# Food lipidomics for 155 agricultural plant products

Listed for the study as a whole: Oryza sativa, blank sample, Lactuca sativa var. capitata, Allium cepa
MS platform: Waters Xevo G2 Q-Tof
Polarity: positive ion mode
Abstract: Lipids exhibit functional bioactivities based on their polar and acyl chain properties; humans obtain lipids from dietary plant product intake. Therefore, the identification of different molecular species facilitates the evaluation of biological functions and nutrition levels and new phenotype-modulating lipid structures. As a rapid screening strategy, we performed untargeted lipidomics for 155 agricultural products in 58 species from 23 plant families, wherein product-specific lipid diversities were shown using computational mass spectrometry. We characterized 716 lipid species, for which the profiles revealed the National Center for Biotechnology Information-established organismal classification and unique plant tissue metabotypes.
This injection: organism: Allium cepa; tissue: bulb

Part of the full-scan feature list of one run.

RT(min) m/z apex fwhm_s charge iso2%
9.03 188.960 8.8e2 12 - -
9.03 395.369 6.1e2 5 - -
9.03 392.283 5.7e2 4 - -
9.03 689.482 5.2e2 4 - -
9.04 931.857 3.0e2 2 - -
9.04 1225.087 2.6e2 3 - -
9.05 427.381 3.1e2 3 - -
9.05 717.446 2.7e2 4 - -
9.05 149.924 9.8e2 2 - -
9.05 209.081 3.1e2 4 - -
9.06 716.535 3.0e2 1 - -
9.06 207.158 2.8e2 1 - -
9.06 690.495 5.1e2 4 - -
9.06 712.609 4.2e2 2 - -
9.06 139.128 4.1e2 2 - -
9.06 188.950 3.0e2 3 - -
9.06 410.404 3.0e2 2 - -
9.06 667.603 2.8e2 2 - -
9.06 130.050 2.8e2 2 - -
9.07 891.801 7.7e2 2 - -
9.07 693.646 6.2e2 3 - -
9.07 671.463 4.4e2 2 - -
9.07 410.389 8.4e2 3 - -
9.07 711.491 2.8e2 2 - -
9.07 710.471 3.2e2 5 - -
9.07 191.185 2.8e2 3 - -
9.08 890.831 6.4e2 2 - -
9.08 689.497 5.9e2 4 - -
9.08 690.519 4.0e2 2 - -
9.08 338.336 3.0e2 1 - -
9.10 199.168 3.7e2 2 - -
9.10 954.847 8.1e2 5 1 32
9.10 890.813 7.6e2 5 - -
9.10 171.150 3.1e2 8 - -
9.11 149.934 8.1e2 3 - -
9.11 691.504 5.3e2 2 - -
9.11 797.525 4.2e2 2 - -
9.11 167.037 3.9e2 5 - -
9.11 690.511 5.6e2 3 - -
9.11 971.868 4.8e2 2 - -
9.11 111.094 3.4e2 6 - -
9.11 392.286 6.4e2 4 - -
9.11 748.693 3.8e2 4 - -
9.12 891.818 3.3e2 2 - -
9.12 207.156 4.7e2 2 - -
9.13 978.869 6.6e2 1 - -
9.13 241.713 4.5e2 1 - -
9.14 338.344 4.3e2 3 - -
9.14 707.665 4.0e2 3 - -
9.14 691.524 3.1e2 2 - -
9.15 955.848 4.5e2 5 - -
9.15 795.534 4.0e2 2 - -
9.15 170.130 9.6e2 7 - -
9.15 688.482 8.4e2 5 1 -
9.16 147.936 8.8e2 2 - -
9.16 712.477 4.8e2 3 - -
9.16 716.515 4.4e2 2 - -
9.17 130.054 4.0e2 1 - -
9.17 1019.892 3.5e2 3 - -
9.17 207.161 3.5e2 2 - -
9.18 573.483 2.7e2 2 - -
9.18 917.847 3.0e2 5 - -
9.18 688.496 7.7e2 7 - -
9.18 980.864 3.7e2 2 - -
9.18 992.869 2.8e2 1 - -
9.19 383.369 9.8e2 7 1 -
9.19 714.522 3.2e2 4 - -
9.20 893.813 4.2e2 3 - -
9.20 712.489 3.7e2 3 - -
9.20 171.153 3.6e2 2 - -
9.20 241.203 3.4e2 2 - -
9.21 854.796 3.0e2 4 - -
9.21 916.849 6.9e2 2 - -
9.21 392.286 4.8e2 2 - -
9.21 871.570 3.9e2 2 - -
9.22 690.518 3.8e2 2 - -
9.22 427.388 2.6e2 2 - -
9.22 129.104 4.5e2 3 - -
9.22 693.468 2.6e2 4 - -
9.23 681.625 4.9e2 2 - -
9.23 689.503 4.6e2 3 - -
9.24 171.154 3.4e2 2 - -
9.24 988.906 3.4e2 2 - -
9.24 279.159 5.9e2 4 - -
9.24 879.797 3.0e2 3 - -
9.25 916.816 5.0e2 1 - -
9.25 992.852 4.4e2 2 - -
9.25 712.492 4.0e2 4 - -
9.26 710.474 4.9e2 4 - -
9.26 993.826 4.8e2 4 - -
9.26 955.844 3.8e2 2 1 -
9.26 681.641 3.3e2 1 - -
9.27 878.817 7.9e2 6 1 -
9.27 188.963 8.5e2 3 - -
9.27 167.036 5.8e2 3 - -
9.27 904.810 8.0e2 3 - -
9.27 955.807 4.9e2 2 - -
9.27 409.383 3.9e2 2 - -
9.27 171.148 3.1e2 3 - -
9.27 129.101 3.1e2 3 - -
